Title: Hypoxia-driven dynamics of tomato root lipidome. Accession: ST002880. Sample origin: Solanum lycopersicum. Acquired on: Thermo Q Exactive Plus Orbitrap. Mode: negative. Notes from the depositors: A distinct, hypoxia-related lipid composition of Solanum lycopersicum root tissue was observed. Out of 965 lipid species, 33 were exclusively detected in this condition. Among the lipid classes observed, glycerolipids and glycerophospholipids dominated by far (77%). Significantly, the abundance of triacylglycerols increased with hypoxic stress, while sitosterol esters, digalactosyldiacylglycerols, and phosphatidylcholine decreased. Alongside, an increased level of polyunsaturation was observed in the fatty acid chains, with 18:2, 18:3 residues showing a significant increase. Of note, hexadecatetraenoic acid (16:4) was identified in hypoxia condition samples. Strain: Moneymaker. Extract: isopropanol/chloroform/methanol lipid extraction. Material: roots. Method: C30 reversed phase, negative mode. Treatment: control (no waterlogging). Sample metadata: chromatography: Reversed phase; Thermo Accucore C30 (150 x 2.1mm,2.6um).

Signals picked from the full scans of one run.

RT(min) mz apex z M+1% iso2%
18.45 113.0233 1.7e5 - - -
18.45 115.9602 9.1e4 - - -
18.45 159.0389 8.1e4 - - -
18.46 134.9205 1.5e5 - - -
18.46 158.9813 9.5e4 - - -
18.48 112.9802 1.6e5 - - -
18.50 160.9344 1.1e5 - - -
18.50 113.0218 1.0e5 - - -
18.50 112.9454 1.7e5 - - -
18.54 117.9177 4.2e5 - - -
18.54 113.0226 2.0e5 - - -
18.54 112.9804 1.9e5 - - -
18.55 158.9083 7.6e4 1 17 -
18.57 130.9277 2.5e5 - - -
18.57 115.8789 9.5e4 - - -
18.57 144.8660 7.1e4 - - -
18.57 115.9405 7.0e4 - - -
18.58 872.6386 2.4e5 1 62 -
18.58 102.9311 9.3e4 - - -
18.65 158.9816 9.3e4 - - -
18.65 856.6520 9.3e4 1 61 -
18.65 158.9101 8.7e4 - - -
18.66 149.9357 3.9e5 - - -
18.67 112.9803 2.1e5 - - -
18.67 115.9151 1.1e5 - - -
18.68 134.8934 5.6e5 - - -
18.68 100.9245 3.3e5 - - -
18.68 134.9205 1.6e5 - - -
18.68 144.9162 9.4e4 - - -
18.69 117.9177 4.2e5 - - -
18.69 336.8556 1.7e5 - - -
18.69 158.9677 9.8e4 - - -
18.70 115.8797 8.3e4 - - -
18.73 100.9245 3.0e5 - - -
18.73 112.9804 1.6e5 - - -
18.73 158.9095 8.7e4 - - -
18.73 335.8560 7.8e4 - - -
18.73 144.9169 7.6e4 - - -
18.73 338.8577 7.2e4 - - -
18.73 128.9272 6.5e4 - - -
18.74 118.9230 4.7e5 - - -
18.74 115.9158 7.7e4 - - -
18.76 113.0226 1.8e5 - - -
18.78 158.9679 9.6e4 - - -
18.79 784.5863 3.0e5 1 48 13
18.79 998.7218 9.1e4 1 86 -
18.80 113.0233 2.0e5 - - -
18.83 117.9177 3.9e5 - - -
18.83 100.9245 3.5e5 - - -
18.83 112.9804 1.8e5 - - -
18.84 216.8791 1.5e5 - - -
18.84 218.8774 1.0e5 - - -
18.84 158.9681 9.9e4 - - -
18.84 144.9166 7.8e4 - - -
18.85 112.9454 1.7e5 - - -
18.85 114.9885 1.4e5 - - -
18.85 158.9096 9.2e4 - - -
18.85 144.8654 7.6e4 - - -
18.87 134.9205 1.5e5 - - -
18.87 121.0281 1.5e5 - - -
18.87 294.9503 8.1e4 - - -
18.88 158.9815 8.2e4 - - -
18.91 127.0388 6.6e4 - - -
18.93 112.9461 1.4e5 - - -
18.95 158.9815 9.3e4 - - -
18.96 162.8923 9.1e4 - - -
18.96 158.9898 8.6e4 - - -
18.97 160.8916 6.5e4 - - -
19.00 115.9152 1.0e5 - - -
19.01 334.8546 1.3e5 - - -
19.01 144.9796 7.0e4 - - -
19.01 144.8668 6.8e4 - - -
19.02 114.9327 4.4e5 - - -
19.02 130.9277 2.7e5 - - -
19.02 220.8770 1.6e5 - - -
19.02 417.8758 9.5e4 1 36 -
19.02 144.9174 7.7e4 - - -
19.02 128.9272 7.6e4 - - -
19.04 100.9245 3.8e5 - - -
19.04 146.9265 1.6e5 - - -
19.04 214.9087 1.2e5 - - -
19.04 335.9123 8.3e4 - - -
19.05 113.0224 1.7e5 - - -
19.08 210.9158 1.7e5 - - -
19.08 860.6389 7.4e4 1 51 -
19.09 222.8777 2.2e5 - - -
19.09 712.6101 1.3e5 1 42 -
19.09 115.9151 1.2e5 - - -
19.09 115.8789 1.0e5 - - -
19.09 160.9900 9.1e4 - - -
19.09 144.9166 8.8e4 - - -
19.11 134.9206 1.7e5 - - -
19.11 780.5974 1.1e5 1 65 -
19.13 113.0231 1.9e5 - - -
19.13 826.5875 1.4e5 1 56 29
19.13 158.9812 8.8e4 - - -
19.17 158.9675 1.2e5 - - -
19.18 118.9228 4.7e5 - - -
19.18 160.9728 4.6e5 - - -
19.18 100.9245 3.2e5 - - -
19.18 112.9803 1.8e5 - - -
19.19 135.8936 8.2e4 - - -
19.20 102.9313 7.3e4 - - -
19.22 117.9237 1.5e5 - - -
19.23 130.9277 2.5e5 - - -
19.23 144.9163 8.7e4 - - -
19.24 100.9245 3.4e5 - - -
19.24 158.9691 9.0e4 - - -
19.25 114.9327 4.6e5 - - -
19.25 116.9229 6.9e4 - - -
19.27 112.9449 1.6e5 - - -
19.27 158.9813 1.1e5 - - -
19.28 782.5247 1.6e5 1 63 21
19.28 956.6653 8.0e4 1 67 -
19.28 543.4782 6.9e4 1 35 -
19.30 158.9106 9.9e4 - - -
19.30 115.8796 9.7e4 - - -
19.31 158.9897 7.5e4 - - -
19.32 116.9237 8.5e4 - - -
19.34 112.9805 1.7e5 - - -
19.36 112.9801 1.4e5 - - -
19.36 159.0402 1.0e5 - - -
19.37 117.9177 4.6e5 - - -
19.37 113.0235 1.8e5 - - -
19.37 158.9671 1.3e5 - - -
19.37 115.9605 9.5e4 - - -
19.39 149.9357 4.4e5 - - -
19.39 113.0227 2.1e5 - - -
19.39 102.9305 1.4e5 - - -
19.39 101.9227 1.2e5 - - -
19.39 737.5937 1.0e5 1 63 -
19.39 783.5992 1.0e5 1 34 -
19.39 128.9273 8.6e4 - - -
19.39 293.1759 8.6e4 - - -
19.39 144.9780 8.0e4 - - -
19.40 101.9323 5.1e5 - - -
19.40 160.9173 4.1e5 - - -
19.40 130.9277 3.1e5 - - -
19.40 868.6074 2.8e5 1 62 -
19.40 112.9801 1.8e5 - - -
19.40 880.6392 1.2e5 - - -
19.40 144.9165 8.7e4 - - -
19.45 142.9278 5.5e5 - - -
19.45 176.9123 1.0e5 - - -
19.46 100.9245 3.2e5 - - -
19.46 879.6357 2.1e5 - - -
19.46 134.9206 1.5e5 - - -
19.47 899.6579 7.6e4 - - -
19.48 131.9144 2.7e5 - - -
19.48 130.9277 2.6e5 - - -
19.49 100.9245 3.2e5 - - -
19.50 898.6546 1.0e5 - - -
19.54 870.6224 2.1e5 1 63 27
19.54 134.9205 1.4e5 - - -
19.54 115.9155 1.1e5 - - -
19.54 118.9314 1.0e5 - - -
19.55 826.5875 2.3e5 1 54 22
19.55 853.6199 8.4e4 1 68 -
19.57 117.9177 4.3e5 - - -
19.57 100.9245 3.3e5 - - -
19.57 712.6100 2.5e5 1 39 10
19.57 780.5974 1.9e5 1 43 11
19.57 112.9806 1.8e5 - - -
19.57 112.9459 1.7e5 - - -
19.58 115.9157 8.6e4 - - -
19.60 158.9821 8.0e4 - - -
19.62 113.0223 1.6e5 - - -
19.63 113.9250 5.1e5 - - -
19.63 112.9447 1.8e5 - - -
19.63 158.9898 9.1e4 - - -
19.65 856.6077 5.6e5 1 53 17
19.66 231.9314 2.6e5 - - -
19.66 772.5868 1.0e5 1 49 16
19.66 810.6021 8.6e4 1 60 -
19.66 271.0161 7.7e4 - - -
19.71 112.9809 1.5e5 - - -
19.72 112.9459 1.8e5 - - -
19.73 146.9224 1.3e5 - - -
19.73 299.9192 8.2e4 - - -
19.74 112.9802 1.8e5 - - -
19.74 113.0237 1.7e5 - - -
19.75 248.9604 1.5e5 - - -
19.76 133.9224 3.3e5 - - -
19.77 112.9802 2.0e5 - - -
19.77 257.9084 7.3e4 - - -
19.77 180.9724 6.6e4 - - -
19.78 113.0229 2.3e5 - - -
19.78 527.4472 1.7e5 1 52 -
19.81 112.9446 1.5e5 - - -
19.84 133.9224 5.4e5 - - -
19.85 114.9327 3.8e5 - - -
19.85 115.9598 9.5e4 - - -
19.87 872.6837 2.7e5 1 57 16
19.87 134.9206 1.5e5 - - -
19.87 867.6361 1.2e5 1 56 21
19.87 144.9162 8.5e4 - - -
19.87 144.9788 6.6e4 - - -
19.90 158.9676 9.3e4 - - -
19.91 112.9458 1.5e5 - - -
19.91 115.9236 1.2e5 - - -
19.91 158.9819 1.1e5 - - -
19.91 115.8787 1.0e5 - - -
19.91 144.9283 1.0e5 - - -
19.91 214.9088 9.1e4 - - -
19.91 116.9315 7.0e4 - - -
19.91 144.9274 6.8e4 - - -
19.91 144.8670 6.6e4 - - -
19.92 201.8584 1.2e5 - - -
19.92 132.9260 6.6e4 - - -
19.92 190.9204 6.5e4 - - -
19.93 259.9007 3.2e5 - - -
19.93 130.9277 3.2e5 - - -
19.93 118.9351 1.6e5 - - -
19.93 115.9150 1.0e5 - - -
19.93 144.9794 8.0e4 - - -
19.93 190.8876 7.6e4 - - -
19.93 798.6022 6.7e4 1 52 -
19.95 113.0232 2.1e5 - - -
19.95 115.9593 1.1e5 - - -
19.95 159.0384 9.2e4 - - -
19.95 330.8571 8.2e4 - - -
19.96 146.9205 3.1e5 - - -
19.96 176.9124 8.0e4 - - -
19.97 160.9173 4.0e5 - - -
19.97 112.9806 1.7e5 - - -
19.98 902.6944 3.1e5 1 59 18
19.98 199.8504 1.3e5 - - -
19.98 334.8548 1.1e5 - - -
19.98 679.5677 8.2e4 1 63 -
19.98 128.9273 7.0e4 - - -
20.00 134.8937 4.8e5 - - -
20.00 100.9245 3.4e5 - - -
20.00 697.6188 1.3e5 - - -
20.00 102.9305 1.2e5 - - -
20.00 335.8561 6.8e4 - - -
20.02 764.6027 2.4e5 1 47 -
20.03 333.8560 9.4e4 - - -
20.05 696.6154 2.7e5 - - -
20.05 336.8557 1.6e5 - - -
20.05 158.9898 1.0e5 - - -
20.05 824.6183 8.6e4 1 57 -
20.05 294.9504 6.7e4 - - -
20.07 149.9358 4.4e5 - - -
20.07 113.0237 1.6e5 - - -
20.07 115.8797 9.0e4 - - -
20.07 144.9165 8.8e4 - - -
20.07 115.9605 8.7e4 - - -
20.07 158.9109 7.9e4 - - -
20.11 200.8582 5.0e5 - - -
20.11 136.8904 2.1e5 - - -
20.11 112.9801 1.9e5 - - -
20.11 256.9063 1.4e5 - - -
20.11 115.9152 1.2e5 - - -
20.11 119.9230 8.7e4 - - -
20.11 115.9405 7.8e4 - - -
20.11 116.9237 7.4e4 - - -
20.12 118.9229 5.1e5 - - -
20.12 114.9327 4.9e5 - - -
20.12 117.9177 4.7e5 - - -
20.12 131.9144 2.3e5 1 13 -
20.12 219.8781 1.7e5 - - -
20.12 117.9237 1.3e5 - - -
20.12 137.0232 8.7e4 - - -
20.13 101.9323 4.3e5 - - -
20.13 100.9245 3.2e5 - - -
20.13 113.0228 1.8e5 - - -
20.13 274.8959 1.1e5 - - -
20.13 115.9591 1.0e5 - - -
20.13 260.8991 9.4e4 - - -
20.13 101.9400 7.9e4 - - -
20.13 135.8936 7.0e4 - - -
20.13 317.0060 6.4e4 - - -
20.15 115.9153 1.2e5 - - -
20.15 115.9159 9.3e4 - - -
20.16 158.9675 9.7e4 - - -
20.17 112.9450 1.6e5 - - -
20.17 158.9090 9.5e4 - - -
20.17 974.7228 8.2e4 1 66 -
20.18 984.6453 1.6e5 1 60 29
20.18 158.9811 1.1e5 - - -
20.18 938.6557 9.9e4 1 68 18
20.21 557.4940 4.8e5 1 43 9
20.23 112.9804 1.6e5 - - -
20.24 752.6027 8.5e4 - - -
20.28 146.9223 1.2e5 - - -
20.29 134.8938 2.3e5 - - -
20.30 684.6152 2.4e5 1 51 13
20.36 112.9801 1.7e5 - - -
20.38 112.9457 1.7e5 - - -
20.39 149.9358 4.5e5 - - -
20.41 113.0227 2.0e5 - - -
20.43 117.9177 3.6e5 - - -
20.43 131.9144 2.0e5 - - -
20.43 176.9124 1.9e5 - - -
20.43 294.9504 7.1e4 - - -
20.43 128.9273 7.1e4 - - -
20.45 114.9327 4.2e5 - - -
20.45 115.9149 1.0e5 - - -
20.45 333.8560 8.7e4 - - -
20.46 100.9245 3.1e5 1 9 -
20.46 259.9007 3.0e5 1 8 -
20.46 213.9102 2.9e5 1 15 -
20.46 303.8986 1.4e5 - - -
20.46 334.8548 9.5e4 - - -
20.46 330.8570 8.3e4 - - -
20.46 796.5413 8.2e4 1 61 -
20.46 903.6980 6.6e4 1 48 -
20.48 160.9174 4.1e5 - - -
20.48 146.9206 3.0e5 - - -
20.48 136.8904 2.0e5 - - -
20.48 112.9804 1.8e5 - - -
20.48 112.9449 1.6e5 - - -
20.48 256.9063 1.5e5 - - -
20.48 144.9282 7.6e4 - - -
20.48 144.8655 7.5e4 - - -
20.48 144.9174 7.1e4 - - -
20.48 335.8562 6.7e4 - - -
20.49 900.6702 9.5e4 1 66 -
20.49 214.9088 9.3e4 - - -
20.51 200.8583 5.1e5 - - -
20.51 130.9277 2.7e5 - - -
20.51 199.8504 1.4e5 - - -
20.51 118.9315 7.9e4 - - -
20.51 160.9900 7.7e4 - - -
20.52 118.9229 5.2e5 - - -
20.52 219.8782 1.4e5 - - -
20.52 274.8959 1.4e5 - - -
20.52 336.8557 1.3e5 - - -
20.52 201.8584 1.2e5 - - -
20.52 112.9808 1.2e5 - - -
20.52 224.8799 9.8e4 - - -
20.52 260.8991 8.6e4 - - -
20.52 190.8876 7.3e4 - - -
20.52 119.9230 6.8e4 - - -
20.52 335.9125 6.6e4 - - -
20.54 117.9178 4.2e5 - - -
20.54 271.0162 7.6e4 - - -
20.54 341.8574 7.2e4 - - -
20.54 116.9237 6.9e4 - - -
20.54 144.9796 6.4e4 - - -
20.55 101.9227 9.9e4 - - -
20.55 115.9592 9.1e4 - - -
20.55 115.9154 9.1e4 - - -
20.55 248.9604 9.1e4 - - -
20.55 159.0383 8.3e4 - - -
20.55 144.9780 7.1e4 - - -
20.55 198.8637 6.5e4 - - -
20.56 118.9245 4.9e5 - - -
20.56 100.9245 3.4e5 - - -
20.56 220.8770 1.7e5 - - -
20.56 902.6953 1.1e5 - - -
20.56 221.8784 9.3e4 - - -
20.56 144.9162 8.8e4 - - -
20.56 158.9676 8.6e4 - - -
20.56 160.9901 7.6e4 - - -
20.60 912.6705 3.0e5 1 47 19
20.60 115.8785 8.4e4 - - -
20.60 257.9085 8.0e4 - - -
20.60 160.9344 7.7e4 - - -
20.60 885.6423 7.3e4 - - -
20.64 115.9604 8.0e4 - - -
20.64 159.0403 7.9e4 - - -
20.65 112.9800 1.8e5 - - -
20.65 884.6394 1.4e5 - - -
20.65 115.9153 9.0e4 - - -
20.66 113.0228 1.9e5 - - -
20.66 102.9305 1.1e5 - - -
20.66 158.9674 8.9e4 - - -
20.66 115.9227 8.9e4 - - -
20.67 135.8936 7.0e4 - - -
20.68 112.9802 1.8e5 - - -
20.68 147.9200 1.1e5 - - -
20.68 115.9152 9.0e4 - - -
20.68 158.9091 8.2e4 - - -
20.69 100.9245 3.1e5 - - -
20.69 117.9237 1.2e5 - - -
20.69 158.9812 9.0e4 - - -
20.71 117.9177 3.8e5 - - -
20.71 113.0239 1.6e5 - - -
20.71 680.6180 1.1e5 1 56 -
20.71 115.9236 1.0e5 - - -
20.71 826.5514 8.5e4 1 58 31
20.71 115.8799 8.2e4 - - -
20.71 158.9799 7.9e4 - - -
20.71 158.9111 7.2e4 - - -
20.74 112.9451 1.6e5 - - -
20.78 118.9229 3.0e5 - - -
20.79 114.9327 3.2e5 - - -
20.79 113.0227 2.1e5 - - -
20.79 115.9593 7.6e4 - - -
20.80 112.9875 1.7e5 - - -
20.81 112.9802 1.9e5 - - -
20.84 900.6705 5.5e5 1 51 16
20.84 130.9277 1.7e5 - - -
20.84 112.9461 1.7e5 - - -
20.84 115.9241 6.9e4 - - -
20.88 149.9358 4.2e5 1 4 -
20.88 884.6862 1.3e5 1 64 -
20.95 843.6360 1.8e5 1 53 20
20.97 146.9223 1.3e5 - - -
